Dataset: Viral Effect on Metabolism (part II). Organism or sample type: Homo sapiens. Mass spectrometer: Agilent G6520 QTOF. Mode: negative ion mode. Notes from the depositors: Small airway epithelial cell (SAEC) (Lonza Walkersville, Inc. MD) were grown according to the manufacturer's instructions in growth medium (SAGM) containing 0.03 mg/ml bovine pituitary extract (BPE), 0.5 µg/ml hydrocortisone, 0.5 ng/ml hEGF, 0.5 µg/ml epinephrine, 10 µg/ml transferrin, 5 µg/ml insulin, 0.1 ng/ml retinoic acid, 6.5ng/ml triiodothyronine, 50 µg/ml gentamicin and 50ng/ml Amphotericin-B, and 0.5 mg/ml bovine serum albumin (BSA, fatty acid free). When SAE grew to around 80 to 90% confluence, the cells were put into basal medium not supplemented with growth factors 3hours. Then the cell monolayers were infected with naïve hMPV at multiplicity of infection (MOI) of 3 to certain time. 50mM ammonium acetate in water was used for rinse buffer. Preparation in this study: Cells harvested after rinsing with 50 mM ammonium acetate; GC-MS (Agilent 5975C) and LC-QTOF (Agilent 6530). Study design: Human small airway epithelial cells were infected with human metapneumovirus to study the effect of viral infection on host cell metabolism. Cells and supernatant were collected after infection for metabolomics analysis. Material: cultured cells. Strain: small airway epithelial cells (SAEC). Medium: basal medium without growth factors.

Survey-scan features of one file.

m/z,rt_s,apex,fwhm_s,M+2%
297.199,1310,1.2e3,11,-
432.268,1311,1.2e3,11,-
198.957,1312,1.4e3,12,-
304.169,1312,1.2e3,165,-
583.338,1313,1.2e3,9,-
297.202,1315,1.2e3,55,-
192.069,1316,1.3e3,149,-
198.955,1318,1.4e3,21,-
463.288,1318,1.4e3,12,-
409.283,1320,1.1e3,12,-
98.952,1321,1.5e3,122,-
489.271,1321,1.3e3,13,-
475.299,1322,1.4e3,60,-
347.214,1322,1.1e3,30,-
463.281,1323,1.1e3,11,-
257.925,1324,1.9e3,95,-
271.030,1324,1.9e3,9,-
195.035,1324,1.2e3,20,-
249.024,1325,3.0e3,98,-
132.997,1326,1.3e3,101,-
263.039,1327,1.6e3,37,-
288.907,1328,1.4e3,8,-
176.979,1328,1.3e3,19,-
461.291,1329,1.3e3,5,-
356.994,1330,1.6e3,58,-
288.913,1331,1.5e3,18,-
294.891,1331,1.2e3,27,-
254.905,1332,1.3e3,44,-
347.212,1333,1.1e3,54,-
254.957,1333,1.1e3,7,-
253.070,1334,2.2e3,122,-
166.975,1336,2.0e3,10,-
198.953,1336,1.4e3,5,-
116.997,1336,1.3e3,23,-
414.870,1337,1.1e3,14,-
286.917,1339,3.3e3,16,-
214.915,1343,1.6e3,7,-
271.029,1348,2.1e3,42,-
365.240,1349,1.2e3,12,-
249.021,1350,2.5e3,6,-
195.035,1350,1.4e3,31,-
370.867,1352,1.5e3,47,25
271.081,1352,1.1e3,34,-
463.290,1352,1.1e3,16,-
171.138,1355,1.4e3,151,-
448.268,1358,1.3e3,99,-
210.918,1359,3.5e3,19,-
198.956,1359,1.6e3,56,-
168.964,1360,1.2e3,56,-
215.036,1360,1.1e3,47,-
463.286,1360,1.1e3,17,-
288.911,1361,1.9e3,31,-
176.978,1361,1.1e3,19,-
423.274,1362,1.3e3,74,-
780.028,1362,1.1e3,208,-
195.031,1363,1.2e3,7,-
263.038,1365,1.6e3,47,-
167.025,1365,1.1e3,57,-
271.077,1367,1.3e3,13,-
297.028,1368,1.5e3,57,-
518.845,1369,1.2e3,7,-
414.872,1374,1.7e3,41,-
254.906,1375,1.5e3,50,-
395.870,1377,1.6e3,11,-
605.997,1377,1.1e3,420,-
365.243,1382,1.1e3,41,-
204.911,1383,1.1e3,7,-
345.016,1386,1.3e3,22,-
188.940,1387,1.1e3,9,-
176.979,1388,1.2e3,27,-
325.026,1389,1.2e3,13,-
414.875,1391,1.8e3,11,-
263.040,1392,1.5e3,11,-
271.077,1392,1.2e3,13,-
609.346,1393,1.2e3,12,-
132.995,1397,1.1e3,10,-
271.081,1398,1.4e3,10,-
461.287,1398,1.4e3,61,-
195.033,1399,1.2e3,47,-
286.047,1399,1.1e3,44,-
284.265,1401,1.5e3,9,-
253.072,1402,2.5e3,36,-
196.904,1402,1.3e3,95,-
450.316,1402,1.2e3,22,-
441.871,1403,1.1e3,197,-
192.903,1405,2.9e3,222,-
263.037,1405,1.6e3,28,-
198.955,1406,1.6e3,40,-
254.904,1407,1.6e3,28,-
249.023,1408,2.8e3,88,-
463.292,1408,1.1e3,10,-
134.972,1409,1.9e3,193,-
196.910,1409,1.4e3,9,-
271.078,1409,1.2e3,23,-
132.996,1411,1.5e3,54,-
255.024,1412,1.3e3,48,-
398.862,1413,2.1e3,223,-
254.908,1413,1.4e3,6,-
325.022,1414,1.2e3,26,-
450.310,1415,1.1e3,9,-
